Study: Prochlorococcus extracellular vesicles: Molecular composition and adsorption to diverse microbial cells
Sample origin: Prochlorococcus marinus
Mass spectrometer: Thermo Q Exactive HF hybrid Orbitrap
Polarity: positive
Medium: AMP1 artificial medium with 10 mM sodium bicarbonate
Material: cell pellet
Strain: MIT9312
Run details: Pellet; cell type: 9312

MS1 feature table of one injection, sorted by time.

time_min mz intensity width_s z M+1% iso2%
22.70 421.870 5.6e5 20 - - -
22.70 531.833 5.3e5 29 - - -
22.70 792.296 5.3e5 4 - - -
22.70 510.851 4.1e5 28 - - -
22.70 865.786 4.1e5 14 - - -
22.70 874.304 4.1e5 25 - - -
22.70 422.871 3.8e5 21 - - -
22.70 838.229 3.1e5 13 2 78 -
22.70 626.289 2.6e5 7 - - -
22.70 561.829 2.5e5 7 - - -
22.70 794.268 2.3e5 12 - - -
22.70 299.905 1.3e5 18 - - -
22.70 333.902 1.3e5 11 - - -
22.71 663.847 5.8e5 24 - - -
22.71 448.848 4.7e5 29 - - -
22.71 849.224 4.1e5 3 2 61 -
22.71 790.322 4.1e5 23 2 84 -
22.71 554.852 3.8e5 25 - - -
22.71 814.277 2.9e5 10 - - -
22.71 583.810 2.9e5 4 - - -
22.71 130.969 2.7e5 20 - - -
22.71 405.869 1.4e5 6 - - -
22.73 645.810 5.6e5 13 - - -
22.73 879.721 4.1e5 9 - - -
22.73 827.240 4.1e5 15 2 154 -
22.73 899.729 4.0e5 23 - - -
22.73 250.949 4.0e5 15 - - -
22.73 621.856 3.7e5 7 - - -
22.73 129.332 3.1e5 4 - - -
22.73 601.847 3.0e5 23 - - -
22.73 356.900 2.8e5 10 - - -
22.73 805.258 2.6e5 14 - - -
22.74 857.739 6.4e5 25 - - -
22.74 759.322 5.4e5 21 2 47 -
22.74 832.313 4.7e5 14 - - -
22.74 726.762 4.5e5 23 - - -
22.76 897.757 6.0e5 21 - - -
22.76 896.286 5.2e5 17 - - -
22.76 616.852 5.1e5 35 - - -
22.76 421.901 4.8e5 32 - - -
22.76 575.293 4.7e5 40 - - -
22.76 638.797 4.5e5 26 - - -
22.76 803.286 4.1e5 5 - - -
22.76 462.878 4.1e5 16 - - -
22.76 678.852 3.5e5 10 - - -
22.76 867.259 3.5e5 7 - - -
22.76 810.743 2.9e5 9 - - -
22.76 824.802 2.7e5 13 - - -
22.76 891.212 2.4e5 6 - - -
22.76 722.816 2.4e5 27 - - -
22.76 116.082 1.3e5 8 - - -
22.77 773.757 6.4e5 27 - - -
22.77 355.929 5.1e5 19 - - -
22.77 532.870 4.9e5 30 - - -
22.77 876.277 4.4e5 21 - - -
22.77 638.834 4.3e5 21 - - -
22.77 740.816 4.1e5 24 - - -
22.77 470.870 4.1e5 35 - - -
22.77 364.905 4.1e5 16 - - -
22.77 576.834 4.0e5 29 - - -
22.77 315.937 3.8e5 19 - - -
22.77 360.923 3.6e5 12 - - -
22.77 598.815 3.5e5 13 - - -
22.77 679.274 3.2e5 13 - - -
22.77 292.920 2.5e5 11 - - -
22.77 719.305 2.4e5 8 - - -
22.77 763.267 2.3e5 18 - - -
22.77 832.813 1.3e5 10 - - -
22.77 898.259 1.1e5 9 - - -
22.79 316.907 4.0e5 25 - - -
22.79 659.276 3.8e5 6 - - -
22.79 528.851 3.0e5 9 - - -
22.79 788.760 2.8e5 8 - - -
22.79 806.798 1.6e5 10 - - -
22.80 806.728 4.8e5 21 - - -
22.80 888.742 4.5e5 23 - - -
22.80 816.250 3.5e5 12 - - -
22.80 422.885 3.3e5 11 - - -
22.80 871.707 3.2e5 8 - - -
22.80 761.294 3.1e5 5 2 146 -
22.80 82.027 3.1e5 12 - - -
22.80 293.955 2.9e5 13 - - -
22.80 129.332 2.6e5 4 - - -
22.80 818.222 2.3e5 7 - - -
22.80 303.908 2.2e5 11 - - -
22.80 783.277 2.1e5 11 - - -
22.80 860.212 1.3e5 12 - - -
22.82 356.913 4.7e5 21 - - -
22.82 834.286 4.3e5 12 - - -
22.82 224.023 3.4e5 21 - - -
22.82 739.313 3.2e5 6 - - -
22.82 806.764 2.4e5 15 - - -
22.82 688.303 1.3e5 10 - - -
22.82 762.799 1.2e5 13 - - -
22.83 812.805 5.3e5 11 - - -
22.83 766.746 4.6e5 16 - - -
22.83 492.852 4.5e5 28 - - -
22.83 510.888 3.9e5 23 - - -
22.83 896.787 3.8e5 19 - - -
22.83 581.838 3.6e5 4 - - -
22.83 784.816 3.5e5 12 - - -
22.83 675.339 3.2e5 5 - - -
22.83 355.898 3.2e5 23 - - -
22.83 686.332 2.8e5 9 - - -
22.83 527.835 2.7e5 5 - - -
22.83 728.822 2.6e5 5 - - -
22.83 579.865 1.5e5 9 - - -
22.83 283.911 1.4e5 17 - - -
22.83 785.245 1.2e5 8 - - -
22.84 448.888 4.2e5 18 - - -
22.84 710.284 2.2e5 9 - - -
22.86 275.939 5.8e5 37 - - -
22.86 634.818 5.7e5 17 - - -
22.86 866.724 5.2e5 26 - - -
22.86 849.222 4.5e5 5 - - -
22.86 572.807 3.9e5 5 - - -
22.86 704.780 3.7e5 21 - - -
22.86 276.940 3.4e5 38 - - -
22.86 856.266 3.2e5 6 - - -
22.86 887.267 3.1e5 13 - - -
22.86 744.798 2.8e5 8 - - -
22.86 828.742 2.6e5 18 - - -
22.86 836.259 2.5e5 9 - - -
22.86 606.294 2.5e5 10 - - -
22.86 889.240 2.4e5 10 - - -
22.87 249.965 4.0e5 21 - - -
22.89 700.835 3.2e5 20 - - -
22.89 568.842 3.2e5 19 - - -
22.90 129.332 3.4e5 9 - - -
22.90 841.772 3.3e5 6 - - -
22.90 130.969 1.8e5 5 - - -
22.92 819.789 6.4e5 9 - - -
22.92 777.799 4.5e5 9 - - -
22.92 881.789 3.1e5 6 - - -
22.92 746.798 2.9e5 7 - - -
22.92 843.746 2.7e5 4 - - -
22.92 666.762 2.4e5 8 - - -
22.92 715.798 2.3e5 4 - - -
22.93 839.800 5.2e5 4 - - -
22.93 872.772 5.2e5 4 - - -
22.93 892.781 4.7e5 5 - - -
22.93 845.716 4.0e5 8 - - -
22.93 856.708 4.0e5 9 - - -
22.93 755.819 3.9e5 4 - - -
22.93 797.808 3.7e5 6 - - -
22.93 834.724 3.6e5 6 - - -
22.93 801.752 3.3e5 4 - - -
22.93 852.763 3.3e5 6 - - -
22.93 803.725 2.8e5 4 - - -
22.93 399.874 1.8e5 6 - - -
22.95 878.787 6.1e5 8 - - -
22.95 860.748 5.2e5 5 - - -
22.95 830.781 5.1e5 4 - - -
22.95 766.809 4.9e5 4 - - -
22.95 735.808 4.2e5 7 - - -
22.95 788.790 3.8e5 4 - - -
22.95 610.803 3.6e5 14 - - -
22.95 838.716 3.0e5 7 - - -
22.95 757.790 2.9e5 5 - - -
22.95 860.702 2.0e5 9 - - -
22.96 776.768 6.5e5 7 - - -
22.96 724.817 3.4e5 8 - - -
22.98 424.845 4.6e5 8 - - -
22.98 814.723 4.6e5 12 - - -
22.98 785.786 4.2e5 7 - - -
22.98 442.838 3.5e5 10 - - -
22.98 588.821 3.0e5 10 - - -
22.98 692.748 2.9e5 7 - - -
22.98 774.794 2.7e5 4 - - -
22.99 752.725 6.0e5 8 - - -
22.99 854.741 5.3e5 11 - - -
22.99 374.867 5.0e5 7 - - -
22.99 586.782 4.8e5 7 - - -
22.99 102.067 4.6e5 125 - - -
22.99 774.703 4.4e5 8 - - -
22.99 836.707 4.2e5 9 - - -
22.99 858.776 3.9e5 5 - - -
22.99 730.712 3.8e5 8 - - -
22.99 858.687 3.3e5 7 - - -
22.99 610.775 2.6e5 5 - - -
22.99 876.722 2.4e5 5 - - -
23.01 146.092 6.0e5 8 - - -
23.01 520.811 5.6e5 9 - - -
23.01 144.113 5.6e5 4 - - -
23.01 126.103 5.5e5 8 - - -
23.01 228.934 4.3e5 12 - - -
23.01 792.739 4.2e5 7 - - -
23.01 86.072 3.6e5 8 - - -
23.01 89.071 3.5e5 18 - - -
23.01 712.822 3.5e5 9 - - -
23.01 294.906 3.4e5 15 - - -
23.01 187.945 3.1e5 26 - - -
23.01 313.896 2.8e5 10 - - -
23.01 750.778 2.5e5 9 - - -
23.01 96.045 1.9e5 119 - - -
23.01 224.128 1.7e5 119 - - -
23.02 115.087 6.3e5 8 - - -
23.02 141.066 6.2e5 7 - - -
23.02 310.879 6.2e5 13 - - -
23.02 145.108 6.1e5 5 - - -
